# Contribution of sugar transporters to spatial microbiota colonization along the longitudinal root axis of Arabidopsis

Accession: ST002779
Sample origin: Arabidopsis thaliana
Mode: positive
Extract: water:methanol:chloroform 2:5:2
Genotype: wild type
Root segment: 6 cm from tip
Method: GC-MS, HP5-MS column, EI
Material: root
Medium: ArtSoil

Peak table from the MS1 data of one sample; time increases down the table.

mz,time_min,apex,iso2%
361.158,23.52,1.3e4,17
321.112,23.52,1.3e4,11
232.085,23.52,6.2e3,-
243.115,23.52,5.1e3,-
129.035,23.52,3.8e3,-
305.129,23.52,2.8e3,-
450.198,23.53,2.1e4,22
217.084,23.53,1.8e4,-
129.067,23.53,4.4e3,-
204.094,23.53,4.0e3,-
169.064,23.53,6.3e3,-
271.109,23.53,4.2e3,-
328.024,23.53,3.3e3,-
117.033,23.53,3.1e3,-
118.996,23.53,2.9e3,-
147.169,23.53,2.8e3,-
131.033,23.53,4.6e3,-
327.010,23.54,8.6e3,-
133.010,23.54,6.7e3,-
207.154,23.54,3.2e3,-
192.990,23.55,4.3e3,-
221.078,23.55,2.3e4,14
503.094,23.55,1.0e4,39
295.095,23.55,6.3e3,-
343.020,23.55,4.9e3,-
369.111,23.55,3.8e3,-
400.979,23.55,3.7e3,-
225.036,23.55,3.7e3,-
266.999,23.55,7.9e3,-
416.027,23.55,2.7e3,-
255.010,23.56,3.2e3,-
403.026,23.56,2.7e3,-
403.031,23.57,3.0e3,-
329.020,23.57,2.9e3,-
328.023,23.59,3.1e3,-
329.025,23.59,3.0e3,-
255.010,23.62,3.4e3,-
192.991,23.63,4.2e3,-
192.989,23.66,4.2e3,-
255.011,23.68,2.9e3,-
329.021,23.69,2.7e3,-
192.987,23.70,4.1e3,-
406.072,23.70,2.8e3,-
254.012,23.71,4.8e3,-
327.017,23.72,9.0e3,-
484.391,23.73,3.3e3,-
482.379,23.73,9.1e3,-
136.118,23.73,5.6e3,-
172.118,23.73,4.0e3,-
160.119,23.74,2.4e4,-
69.068,23.74,2.2e4,-
213.157,23.74,2.1e4,-
149.127,23.74,1.9e4,-
217.188,23.74,1.7e4,-
71.083,23.74,1.6e4,-
155.084,23.74,1.4e4,-
146.103,23.74,1.4e4,-
85.099,23.74,1.3e4,-
83.083,23.74,1.2e4,-
215.172,23.74,1.1e4,-
148.118,23.74,1.1e4,-
355.324,23.74,1.1e4,-
354.317,23.74,9.8e3,-
171.111,23.74,8.9e3,-
247.234,23.74,8.6e3,-
261.249,23.74,8.6e3,-
245.218,23.74,7.9e3,-
214.163,23.74,7.4e3,-
368.332,23.74,7.0e3,-
227.172,23.74,6.3e3,-
92.058,23.74,6.2e3,-
274.256,23.74,5.7e3,-
115.052,23.74,5.7e3,-
273.249,23.74,5.7e3,-
118.072,23.74,5.6e3,-
283.233,23.74,4.7e3,-
197.125,23.74,4.5e3,-
151.143,23.74,4.5e3,-
61.009,23.74,4.4e3,-
345.248,23.74,4.1e3,-
253.186,23.74,3.6e3,-
142.073,23.74,3.5e3,-
233.219,23.74,3.5e3,-
156.087,23.74,3.4e3,-
182.105,23.74,3.4e3,-
341.308,23.74,3.4e3,-
353.309,23.74,3.2e3,-
221.219,23.74,3.2e3,-
207.153,23.74,3.0e3,-
235.234,23.74,2.8e3,-
301.280,23.74,2.7e3,-
291.204,23.74,2.7e3,-
141.066,23.74,2.7e3,-
143.083,23.74,2.4e4,-
163.143,23.74,2.4e4,-
275.265,23.74,2.4e4,3
471.388,23.74,2.3e4,11
67.052,23.74,2.0e4,-
173.127,23.74,2.0e4,-
120.089,23.74,2.0e4,-
117.066,23.74,1.7e4,-
123.113,23.74,1.5e4,-
203.173,23.74,1.4e4,-
157.096,23.74,1.3e4,-
97.098,23.74,1.3e4,-
175.143,23.74,1.2e4,-
177.158,23.74,1.2e4,-
189.157,23.74,1.0e4,-
199.142,23.74,1.0e4,-
201.157,23.74,1.0e4,-
132.088,23.74,9.6e3,-
111.114,23.74,9.4e3,-
329.309,23.74,9.2e3,-
185.127,23.74,8.8e3,-
134.104,23.74,8.8e3,-
106.072,23.74,8.7e3,-
259.234,23.74,7.8e3,-
137.128,23.74,7.6e3,-
108.088,23.74,7.5e3,-
303.294,23.74,7.4e3,-
162.133,23.74,7.3e3,-
174.133,23.74,7.2e3,-
144.087,23.74,7.1e3,-
158.103,23.74,7.0e3,-
187.142,23.74,6.9e3,-
229.188,23.74,6.7e3,-
191.173,23.74,6.1e3,-
228.179,23.74,5.8e3,-
287.264,23.74,5.7e3,-
367.324,23.74,5.5e3,-
94.073,23.74,5.5e3,-
169.098,23.74,5.4e3,-
125.129,23.74,5.3e3,-
241.188,23.74,5.3e3,-
200.148,23.74,5.2e3,-
288.271,23.74,5.1e3,-
395.355,23.74,5.0e3,-
302.287,23.74,4.4e3,-
231.203,23.74,4.4e3,-
234.226,23.74,4.4e3,-
205.188,23.74,4.2e3,-
183.111,23.74,3.6e3,-
128.058,23.74,3.6e3,-
165.158,23.74,3.6e3,-
345.251,23.74,3.6e3,-
181.098,23.74,3.5e3,-
101.039,23.74,3.3e3,-
207.203,23.74,3.3e3,-
219.204,23.74,3.3e3,-
196.120,23.74,3.3e3,-
329.021,23.74,3.1e3,-
186.132,23.74,2.9e3,-
370.348,23.74,2.8e3,-
116.058,23.74,2.7e3,-
103.052,23.74,3.8e3,-
80.056,23.74,3.5e3,-
99.113,23.74,3.0e3,-
195.111,23.74,2.9e3,-
343.025,23.75,3.6e3,-
327.017,23.79,8.8e3,-
207.154,23.80,2.8e3,-
328.023,23.81,3.1e3,-
403.028,23.81,2.7e3,-
215.173,23.83,3.8e3,-
488.426,23.83,3.0e3,-
473.406,23.83,2.9e3,-
327.020,23.88,8.5e3,-
192.991,23.89,3.8e3,-
218.196,23.93,2.9e3,-
328.021,23.97,3.2e3,-
329.023,23.98,3.2e3,-
255.010,24.01,3.4e3,-
329.027,24.01,2.6e3,-
356.060,24.01,3.3e3,-
343.023,24.03,3.6e3,-
266.999,24.04,5.6e3,-
207.155,24.05,2.8e3,-
329.027,24.08,2.8e3,-
192.989,24.11,4.1e3,-
343.025,24.15,3.4e3,-
192.989,24.18,3.9e3,-
207.155,24.18,2.8e3,-
343.029,24.19,3.2e3,-
156.002,24.21,3.1e3,-
484.395,24.22,4.2e3,13
217.086,24.26,5.2e3,-
267.000,24.27,5.5e3,-
192.991,24.27,4.3e3,-
343.027,24.29,3.3e3,-
207.154,24.30,2.8e3,-
343.022,24.31,3.3e3,-
328.022,24.31,2.7e3,-
192.988,24.32,4.2e3,-
192.991,24.34,3.7e3,-
217.088,24.35,4.6e3,-
343.023,24.37,3.4e3,-
192.987,24.39,4.2e3,-
343.027,24.39,3.1e3,-
327.024,24.41,8.5e3,-
192.989,24.44,3.9e3,-
328.020,24.45,3.0e3,-
329.023,24.46,2.8e3,-
431.077,24.48,6.0e3,13
69.029,24.48,3.6e3,-
207.154,24.48,3.2e3,-
355.061,24.49,2.1e4,26
221.079,24.49,1.8e4,15
133.010,24.49,8.5e3,-
503.094,24.49,6.9e3,40
131.038,24.49,5.5e3,-
229.101,24.49,4.6e3,-
295.096,24.49,4.3e3,-
343.023,24.49,4.2e3,-
203.085,24.49,4.1e3,-
259.108,24.49,3.4e3,-
363.320,24.49,3.2e3,-
345.126,24.49,3.2e3,-
400.981,24.49,2.8e3,-
191.086,24.49,2.1e4,11
319.149,24.49,1.6e4,17
189.071,24.49,1.1e4,-
257.096,24.49,7.2e3,-
267.000,24.49,6.7e3,-
133.041,24.49,5.4e3,-
155.076,24.49,5.2e3,-
143.050,24.49,5.0e3,-
291.118,24.49,4.1e3,-
332.151,24.49,4.0e3,-
333.155,24.49,3.8e3,-
317.132,24.49,3.6e3,-
81.031,24.49,3.2e3,-
306.138,24.49,3.1e3,-
429.078,24.49,1.8e4,-
103.054,24.49,1.2e4,-
129.033,24.49,1.1e4,-
331.147,24.49,9.3e3,-
117.034,24.49,6.5e3,-
157.064,24.49,6.5e3,15
245.104,24.49,5.0e3,-
365.157,24.49,4.0e3,-
289.118,24.49,2.9e3,-
450.198,24.50,9.9e3,-
230.109,24.50,8.5e3,-
305.134,24.50,5.6e3,-
215.087,24.50,4.4e3,-
347.139,24.50,4.3e3,22
147.170,24.50,4.1e3,-
231.100,24.50,4.0e3,-
130.067,24.50,2.9e3,-
259.105,24.50,2.8e3,-
403.031,24.50,2.7e3,-
346.086,24.51,2.9e3,-
133.014,24.51,8.6e3,-
192.990,24.51,4.3e3,-
255.010,24.51,3.2e3,-
329.025,24.51,2.8e3,-
343.028,24.52,3.8e3,-
269.035,24.54,2.6e3,-
192.989,24.55,3.9e3,-
219.094,24.55,2.8e3,-
328.023,24.59,3.3e3,-
343.027,24.59,3.1e3,-
346.079,24.60,2.9e3,-
133.010,24.63,8.2e3,-
133.040,24.63,3.8e3,-
328.018,24.63,3.0e3,-
117.034,24.63,4.0e3,-
331.144,24.63,3.9e3,-
190.065,24.63,3.1e3,-
450.198,24.64,1.6e4,-
243.116,24.64,9.5e3,-
218.096,24.64,6.9e3,-
232.086,24.64,4.3e3,-
219.092,24.64,3.2e3,-
327.018,24.64,9.0e3,-
684.250,24.64,3.2e3,-
131.033,24.65,5.1e3,-
329.023,24.67,2.9e3,-
328.022,24.69,3.1e3,-
343.025,24.73,3.3e3,-
192.991,24.73,3.9e3,-
218.099,24.74,2.9e3,-
488.357,24.75,3.1e3,15
192.991,24.77,3.9e3,-
255.011,24.77,3.2e3,-
343.028,24.77,3.1e3,-
328.024,24.83,3.1e3,-
156.004,24.84,2.7e3,-
343.028,24.85,2.9e3,-
328.017,24.86,2.7e3,-
192.990,24.88,3.8e3,-
343.022,24.90,3.7e3,-
329.024,24.90,3.0e3,-
343.027,24.92,3.1e3,-
403.031,24.92,2.7e3,-
195.049,24.93,2.6e3,-
255.011,24.93,3.3e3,-
343.021,24.96,3.4e3,-
192.991,24.97,3.8e3,-
118.995,24.97,3.2e3,-
328.021,24.98,2.8e3,-
192.987,24.98,4.0e3,-
269.035,24.98,3.0e3,-
397.371,24.98,2.7e3,-
327.021,25.00,8.3e3,-
81.067,25.03,2.7e3,-
192.989,25.04,4.2e3,-
67.052,25.04,3.0e3,-
129.068,25.04,7.4e3,-
385.302,25.05,3.3e3,-
327.018,25.05,8.8e3,-
217.089,25.07,5.8e3,-
217.093,25.08,6.1e3,-
131.032,25.10,4.2e3,-
217.091,25.11,5.9e3,-
328.022,25.14,2.9e3,-
255.012,25.16,3.0e3,-
329.022,25.19,2.8e3,-
192.986,25.20,3.9e3,-
217.091,25.21,5.5e3,-
255.012,25.22,3.0e3,-
343.028,25.23,3.3e3,-
328.022,25.24,3.0e3,-
217.088,25.25,4.9e3,-
255.010,25.29,3.4e3,-
328.024,25.29,3.0e3,-
343.028,25.30,3.0e3,-
343.022,25.31,3.4e3,-
343.026,25.32,3.2e3,-
328.019,25.32,2.9e3,-
632.445,25.36,5.5e3,-
633.447,25.37,2.6e3,-
129.064,25.38,2.7e3,-
329.022,25.40,3.0e3,-
343.020,25.42,3.3e3,-
343.025,25.47,3.1e3,-
217.087,25.48,4.2e3,-
192.991,25.51,3.7e3,-
192.990,25.56,3.9e3,-
217.084,25.57,4.0e3,-
328.023,25.59,2.9e3,-
343.018,25.61,3.8e3,-
403.029,25.61,2.9e3,-
503.092,25.62,4.4e3,-
343.024,25.62,3.7e3,-
221.078,25.62,9.4e3,-
431.074,25.62,3.9e3,-
255.009,25.63,3.5e3,-
328.024,25.66,2.7e3,-
343.022,25.68,3.2e3,-
662.424,25.69,6.5e3,13
647.402,25.69,1.2e4,13
316.189,25.70,5.0e3,-
217.088,25.74,4.1e3,-
343.023,25.76,3.4e3,-
217.088,25.81,3.9e3,-
329.021,25.81,3.0e3,-
217.084,25.82,3.2e3,-
343.024,25.83,3.3e3,-
328.021,25.83,2.9e3,-
192.988,25.84,4.2e3,-
255.010,25.84,3.1e3,-
329.023,25.85,2.8e3,-
343.021,25.85,3.3e3,-
207.153,25.86,2.7e3,-
217.086,25.87,3.9e3,-
343.022,25.90,3.3e3,-
255.009,25.92,2.7e3,-
343.024,25.96,3.0e3,-
